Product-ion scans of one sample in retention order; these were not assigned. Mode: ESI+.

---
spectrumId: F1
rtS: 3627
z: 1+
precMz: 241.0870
Mz: [105.034,163.039,197.096,241.086]
I: [74,100,6,32]

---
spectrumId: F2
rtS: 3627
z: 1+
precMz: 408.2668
Mz: [75.027,161.071,240.114,376.237,390.253,393.239,408.265]
I: [1,11,8,13,5,2,100]

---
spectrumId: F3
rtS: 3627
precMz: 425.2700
Mz: [177.066,189.066,190.069,191.081,192.084,378.004,380.243,393.237,407.252,408.237]
I: [6,14,5,16,8,4,30,36,100,33]

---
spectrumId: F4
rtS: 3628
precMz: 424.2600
Mz: [177.066,189.066,191.082,216.176,367.191,375.207,379.238,392.234,406.249,407.232,424.260]
I: [15,16,25,4,5,4,25,23,79,16,100]

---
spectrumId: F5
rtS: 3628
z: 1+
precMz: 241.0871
Mz: [105.034,163.039,241.086]
I: [71,100,30]

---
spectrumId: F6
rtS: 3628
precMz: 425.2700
Mz: [175.086,177.066,189.066,190.069,191.082,192.085,380.243,393.236,394.245,407.252,408.235,410.242]
I: [4,16,8,4,19,7,26,24,4,100,24,6]

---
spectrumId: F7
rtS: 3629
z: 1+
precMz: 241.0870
Mz: [105.034,163.039,197.096,241.086]
I: [77,100,5,30]

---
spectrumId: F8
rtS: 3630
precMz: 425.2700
Mz: [177.066,178.070,189.066,190.070,191.081,192.085,380.242,393.238,407.252,408.233]
I: [7,6,5,5,24,14,28,22,100,22]

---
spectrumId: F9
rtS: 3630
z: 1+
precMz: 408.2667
Mz: [161.071,240.113,328.081,348.292,376.238,390.252,393.240,408.264]
I: [10,11,1,1,13,9,4,100]

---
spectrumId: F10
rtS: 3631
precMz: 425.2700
Mz: [177.066,178.070,189.066,191.081,192.084,380.242,393.236,407.252,408.234]
I: [15,5,14,25,12,32,28,100,25]

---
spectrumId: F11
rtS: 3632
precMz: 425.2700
Mz: [189.066,190.070,191.082,192.085,380.240,393.236,397.269,407.253,408.236]
I: [11,6,18,12,28,23,4,100,23]

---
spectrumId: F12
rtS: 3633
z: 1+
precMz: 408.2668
Mz: [87.870,161.071,240.113,268.152,371.814,376.238,390.255,393.241,408.265]
I: [1,10,9,1,1,12,6,2,100]

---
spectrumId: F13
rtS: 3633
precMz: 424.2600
Mz: [177.066,189.066,191.081,379.238,392.233,406.249,407.231,424.260]
I: [13,14,25,22,19,79,18,100]

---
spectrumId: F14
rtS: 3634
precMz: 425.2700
Mz: [177.066,189.067,190.070,191.082,192.085,217.180,380.241,393.237,407.252,408.237]
I: [11,14,4,21,12,4,25,29,100,22]

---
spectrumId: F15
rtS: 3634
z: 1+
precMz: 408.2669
Mz: [54.006,142.836,152.040,161.071,238.097,240.113,257.825,376.240,390.254,393.243,401.900,408.265]
I: [1,1,1,14,1,7,1,10,7,2,1,100]

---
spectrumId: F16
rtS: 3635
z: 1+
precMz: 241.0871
Mz: [105.034,163.039,197.096,241.086]
I: [81,100,5,34]

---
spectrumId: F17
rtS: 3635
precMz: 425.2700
Mz: [177.066,178.069,189.066,190.070,191.081,192.085,380.243,393.237,407.253,408.236]
I: [13,5,15,5,16,14,30,30,100,20]

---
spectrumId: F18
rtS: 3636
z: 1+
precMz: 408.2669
Mz: [143.832,161.071,176.198,240.113,323.821,376.239,390.253,391.239,393.241,408.265]
I: [1,10,1,10,1,12,7,1,2,100]

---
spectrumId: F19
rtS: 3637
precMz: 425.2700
Mz: [177.066,178.069,189.066,190.070,191.082,192.085,380.241,393.236,407.253,408.235]
I: [14,8,11,5,17,9,30,23,100,20]

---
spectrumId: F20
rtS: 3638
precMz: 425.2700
Mz: [177.067,189.066,190.072,191.082,192.085,380.241,393.237,407.252,408.236]
I: [11,16,8,16,8,34,24,100,19]

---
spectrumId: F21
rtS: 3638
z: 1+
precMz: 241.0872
Mz: [105.034,163.039,197.096,241.086]
I: [78,100,5,33]

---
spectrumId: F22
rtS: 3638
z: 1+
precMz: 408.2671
Mz: [161.071,173.077,177.876,240.114,268.105,376.240,390.254,393.240,408.265]
I: [12,1,1,11,1,11,5,2,100]

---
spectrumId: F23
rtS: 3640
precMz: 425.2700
Mz: [177.066,189.066,190.070,191.081,192.085,380.240,393.236,407.252,408.237]
I: [13,14,4,23,14,31,26,100,25]

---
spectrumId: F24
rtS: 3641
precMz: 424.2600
Mz: [177.066,189.066,191.082,216.175,367.190,375.207,379.238,392.233,406.249,407.232,424.260]
I: [14,16,23,3,3,4,21,18,72,18,100]

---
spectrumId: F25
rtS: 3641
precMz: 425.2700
Mz: [177.066,189.066,190.071,191.082,192.085,380.241,393.236,407.253,408.234]
I: [11,13,11,18,13,31,22,100,24]

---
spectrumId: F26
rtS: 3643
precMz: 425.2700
Mz: [177.066,189.066,190.070,191.082,192.085,380.241,393.235,407.253,408.235]
I: [14,12,10,20,16,22,20,100,22]

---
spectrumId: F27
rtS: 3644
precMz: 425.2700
Mz: [177.066,189.066,191.082,192.085,380.241,393.236,407.252,408.235]
I: [13,13,23,12,34,37,100,22]

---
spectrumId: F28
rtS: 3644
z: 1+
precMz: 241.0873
Mz: [105.034,163.039,197.096,241.086]
I: [75,100,5,33]

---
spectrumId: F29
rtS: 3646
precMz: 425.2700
Mz: [177.067,189.067,190.070,191.081,192.085,380.242,393.238,397.269,407.253,408.236]
I: [14,14,9,19,14,26,26,4,100,24]

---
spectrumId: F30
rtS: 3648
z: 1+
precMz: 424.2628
Mz: [177.066,189.066,191.082,367.190,379.238,392.233,406.249,407.233,424.260]
I: [15,16,25,3,24,19,77,18,100]

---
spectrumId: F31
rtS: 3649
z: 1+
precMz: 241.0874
Mz: [105.034,163.039,241.086]
I: [72,100,33]

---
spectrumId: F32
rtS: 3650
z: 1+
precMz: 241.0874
Mz: [105.034,163.039,197.097,241.086]
I: [81,100,6,35]

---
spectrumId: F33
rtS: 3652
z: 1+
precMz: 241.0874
Mz: [105.034,163.039,241.086]
I: [77,100,34]

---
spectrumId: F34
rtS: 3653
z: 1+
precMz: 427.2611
Mz: [92.050,135.056,143.941,163.050,175.087,177.066,195.077,217.957,219.077,220.081,233.191,304.212,395.247,409.259,427.259]
I: [9,23,2,6,14,14,20,3,10,5,3,4,4,16,100]

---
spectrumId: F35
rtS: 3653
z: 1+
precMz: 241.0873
Mz: [105.034,163.039,197.097,241.086]
I: [80,100,6,34]

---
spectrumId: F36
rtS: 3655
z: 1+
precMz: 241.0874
Mz: [105.034,163.039,241.086]
I: [84,100,31]

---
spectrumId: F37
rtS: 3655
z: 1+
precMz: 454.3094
Mz: [80.889,151.066,175.087,260.200,390.253,407.255,422.281,429.862,454.310]
I: [5,5,12,7,22,41,100,5,11]

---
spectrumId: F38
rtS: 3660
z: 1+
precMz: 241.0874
Mz: [105.034,163.039,241.086]
I: [73,100,35]

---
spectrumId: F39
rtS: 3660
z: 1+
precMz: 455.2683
Mz: [205.085,206.094,370.687,423.287,427.269,449.482,455.266]
I: [21,12,3,6,3,3,100]

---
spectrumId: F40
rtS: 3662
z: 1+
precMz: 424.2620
Mz: [177.066,189.066,191.082,192.065,284.165,375.207,379.238,392.233,396.266,406.249,407.232,424.259]
I: [13,15,23,4,5,4,24,25,3,73,18,100]

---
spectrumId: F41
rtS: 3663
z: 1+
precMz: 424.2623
Mz: [177.066,189.066,191.082,192.065,284.165,367.188,375.208,379.238,392.233,406.249,407.232,424.259]
I: [12,15,23,4,4,3,4,21,28,74,15,100]

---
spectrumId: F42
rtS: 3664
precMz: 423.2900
Mz: [393.238,408.260,423.285]
I: [15,99,100]

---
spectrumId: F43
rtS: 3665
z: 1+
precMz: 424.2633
Mz: [177.066,189.066,190.074,191.082,192.066,284.166,375.205,379.238,392.233,406.249,407.231,424.259]
I: [12,17,3,25,4,4,4,22,30,77,16,100]

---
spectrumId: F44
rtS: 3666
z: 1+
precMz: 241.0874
Mz: [105.034,163.039,241.085]
I: [69,100,32]

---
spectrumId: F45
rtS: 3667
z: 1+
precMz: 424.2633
Mz: [177.066,189.066,191.082,284.164,367.188,379.238,392.233,406.249,407.232,409.269,424.259]
I: [12,15,24,6,3,22,30,77,16,5,100]

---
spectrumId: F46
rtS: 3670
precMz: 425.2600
Mz: [177.066,189.066,191.081,192.085,380.241,393.237,407.252,408.237,425.263]
I: [10,10,15,7,25,30,83,14,100]

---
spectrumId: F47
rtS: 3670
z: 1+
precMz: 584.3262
Mz: [457.297,483.277,566.312,567.296,584.325]
I: [72,23,8,22,100]

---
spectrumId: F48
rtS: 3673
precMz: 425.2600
Mz: [177.066,189.066,190.070,191.082,192.085,380.240,392.228,393.237,407.253,408.238,410.269,425.262]
I: [5,6,4,9,4,23,3,41,84,13,5,100]

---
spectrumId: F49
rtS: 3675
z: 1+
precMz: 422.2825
Mz: [392.233,407.257,422.280]
I: [11,86,100]

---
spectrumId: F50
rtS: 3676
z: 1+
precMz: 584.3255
Mz: [457.296,483.276,566.312,567.297,584.324]
I: [66,14,11,23,100]

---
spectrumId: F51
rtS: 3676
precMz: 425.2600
Mz: [177.067,178.071,189.066,191.083,192.086,380.241,393.234,407.253,408.238,410.269,425.261]
I: [4,5,5,12,4,12,39,78,14,7,100]

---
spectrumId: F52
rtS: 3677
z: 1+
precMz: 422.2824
Mz: [392.233,407.257,422.281]
I: [12,89,100]

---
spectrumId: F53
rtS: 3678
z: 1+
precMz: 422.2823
Mz: [390.255,392.234,407.257,422.280]
I: [3,10,86,100]

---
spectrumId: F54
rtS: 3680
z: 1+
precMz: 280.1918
Mz: [210.186,210.922,238.180,252.196,280.191]
I: [11,6,100,8,53]

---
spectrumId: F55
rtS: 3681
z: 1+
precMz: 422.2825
Mz: [392.233,407.257,422.281]
I: [10,85,100]

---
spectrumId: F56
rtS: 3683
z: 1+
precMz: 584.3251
Mz: [128.034,457.297,483.275,566.313,567.297,584.323]
I: [6,69,13,16,23,100]

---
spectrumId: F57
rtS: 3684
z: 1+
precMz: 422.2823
Mz: [390.254,392.233,407.257,422.280]
I: [4,11,86,100]

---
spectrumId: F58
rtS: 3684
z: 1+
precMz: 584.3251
Mz: [128.035,457.297,483.275,566.312,567.298,584.323]
I: [5,63,13,14,23,100]

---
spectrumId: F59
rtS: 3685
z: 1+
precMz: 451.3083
Mz: [105.045,188.082,232.108,245.202,289.228,451.307]
I: [5,5,32,14,65,100]

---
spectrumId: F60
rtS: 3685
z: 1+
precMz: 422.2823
Mz: [390.253,392.233,407.257,422.280]
I: [3,10,84,100]

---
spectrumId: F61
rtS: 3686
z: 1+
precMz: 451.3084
Mz: [105.046,232.108,245.201,289.227,451.307]
I: [5,35,14,69,100]

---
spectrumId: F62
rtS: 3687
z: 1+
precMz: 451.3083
Mz: [105.045,232.108,245.201,289.227,451.307]
I: [3,33,12,63,100]

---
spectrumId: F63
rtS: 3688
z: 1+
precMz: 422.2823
Mz: [392.233,407.257,422.281]
I: [12,89,100]

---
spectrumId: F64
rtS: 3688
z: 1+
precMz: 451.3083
Mz: [105.045,232.108,245.202,289.227,451.308]
I: [3,38,16,71,100]

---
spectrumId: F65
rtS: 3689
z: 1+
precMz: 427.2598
Mz: [92.050,135.055,163.050,177.066,195.077,215.180,221.117,231.174,233.190,241.158,259.169,290.212,291.196,319.190,349.227,367.237,409.248,427.259]
I: [6,21,11,9,26,2,2,5,6,1,10,2,2,8,9,4,11,100]

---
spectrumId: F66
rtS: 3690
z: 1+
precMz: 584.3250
Mz: [457.297,483.277,566.311,567.296,584.323]
I: [65,10,19,21,100]

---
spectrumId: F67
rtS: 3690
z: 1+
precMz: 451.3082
Mz: [232.108,245.201,289.228,451.307]
I: [36,11,60,100]

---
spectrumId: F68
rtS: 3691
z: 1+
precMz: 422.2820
Mz: [392.233,407.257,422.281]
I: [11,86,100]

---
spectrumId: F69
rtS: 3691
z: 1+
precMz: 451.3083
Mz: [188.082,232.108,245.200,289.227,451.307]
I: [3,30,14,64,100]

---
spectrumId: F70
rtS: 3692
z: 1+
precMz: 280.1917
Mz: [192.912,210.186,210.922,238.180,252.197,280.190]
I: [14,12,13,100,14,55]

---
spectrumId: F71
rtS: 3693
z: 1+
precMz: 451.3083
Mz: [105.045,232.108,245.200,289.227,451.307]
I: [4,33,10,63,100]

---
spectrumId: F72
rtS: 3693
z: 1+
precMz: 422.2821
Mz: [392.233,407.257,422.281]
I: [11,83,100]

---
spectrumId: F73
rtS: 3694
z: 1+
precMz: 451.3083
Mz: [105.046,232.108,245.201,289.227,451.308]
I: [5,35,13,62,100]

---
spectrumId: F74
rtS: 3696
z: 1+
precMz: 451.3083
Mz: [105.046,188.082,232.108,245.201,289.227,451.307]
I: [3,3,33,13,60,100]

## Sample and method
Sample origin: Streptomyces coelicolor
MS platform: Diones UltiMate 3000
Study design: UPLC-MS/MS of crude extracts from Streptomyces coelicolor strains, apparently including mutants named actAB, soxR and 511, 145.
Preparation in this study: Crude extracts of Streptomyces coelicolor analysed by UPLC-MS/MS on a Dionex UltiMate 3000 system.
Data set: Streptomyces data August 2019
